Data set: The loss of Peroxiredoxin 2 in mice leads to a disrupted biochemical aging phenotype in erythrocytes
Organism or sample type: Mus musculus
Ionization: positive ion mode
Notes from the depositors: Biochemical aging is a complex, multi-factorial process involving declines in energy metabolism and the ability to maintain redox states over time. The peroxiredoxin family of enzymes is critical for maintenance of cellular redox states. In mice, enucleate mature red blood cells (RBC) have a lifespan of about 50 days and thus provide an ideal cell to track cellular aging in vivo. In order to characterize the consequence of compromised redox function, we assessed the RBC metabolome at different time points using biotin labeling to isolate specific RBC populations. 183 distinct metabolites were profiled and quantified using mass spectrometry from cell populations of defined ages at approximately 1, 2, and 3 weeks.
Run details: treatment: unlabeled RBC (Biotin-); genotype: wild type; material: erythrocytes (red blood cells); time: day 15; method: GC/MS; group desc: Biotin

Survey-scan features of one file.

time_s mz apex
590 346.1 8.8e4
590 191.2 7.0e4
590 230.2 9.3e4
590 195.1 7.7e4
590 119.0 7.1e4
590 301.2 7.1e4
590 193.1 6.0e4
590 146.1 1.3e5
590 128.2 1.3e5
590 148.1 1.2e5
590 154.1 1.1e5
590 100.0 9.9e4
590 133.1 9.6e4
590 244.3 9.5e4
590 209.1 9.2e4
590 255.1 7.1e4
590 347.0 6.2e4
590 227.2 6.1e4
590 61.2 5.8e4
590 154.3 2.4e5
590 245.2 2.3e5
590 74.1 1.9e5
590 131.1 1.3e5
590 149.2 1.3e5
590 203.3 1.0e5
590 126.2 8.8e4
590 69.2 8.6e4
590 139.3 7.7e4
590 56.1 7.3e4
590 130.3 7.1e4
590 115.0 7.1e4
590 218.1 7.0e4
590 59.2 6.2e4
591 145.4 1.1e5
591 114.0 7.7e4
591 299.1 1.0e5
591 206.3 9.9e4
592 253.0 6.9e4
592 190.8 6.9e4
592 146.7 1.9e5
594 299.0 9.3e4
594 96.2 8.7e4
594 133.1 6.3e4
594 281.1 9.2e4
595 221.2 9.8e4
595 146.1 7.2e4
598 149.2 8.7e4
598 209.1 1.4e5
598 312.3 8.4e4
598 194.1 6.8e4
598 206.1 6.3e4
601 281.3 9.0e4
601 387.3 2.1e5
601 358.2 2.0e5
601 315.2 1.7e5
601 388.3 9.0e4
601 459.2 8.6e4
601 356.5 6.0e4
602 99.3 2.6e5
602 328.2 2.5e5
602 102.1 2.2e5
602 145.2 2.0e5
602 163.2 1.9e5
602 210.2 1.9e5
602 91.1 1.9e5
602 191.2 1.8e5
602 213.1 1.5e5
602 124.3 1.5e5
602 174.0 1.3e5
602 327.7 1.2e5
602 129.2 1.2e5
602 115.8 1.1e5
602 195.2 1.0e5
602 116.2 1.0e5
602 359.1 1.0e5
602 144.3 9.6e4
602 159.1 9.3e4
602 176.3 9.2e4
602 143.1 9.2e4
602 297.9 8.4e4
602 192.2 8.1e4
602 161.1 7.8e4
602 158.1 7.2e4
602 202.3 7.0e4
602 193.2 6.9e4
602 189.2 6.9e4
602 60.2 6.6e4
602 197.0 6.3e4
602 314.2 6.2e4
602 167.2 6.0e4
602 162.2 5.8e4
602 66.1 5.8e4
602 215.2 2.7e5
602 77.0 2.7e5
602 117.0 2.6e5
602 203.2 2.5e5
602 212.1 2.2e5
602 160.2 2.0e5
602 57.2 1.7e5
602 115.1 1.6e5
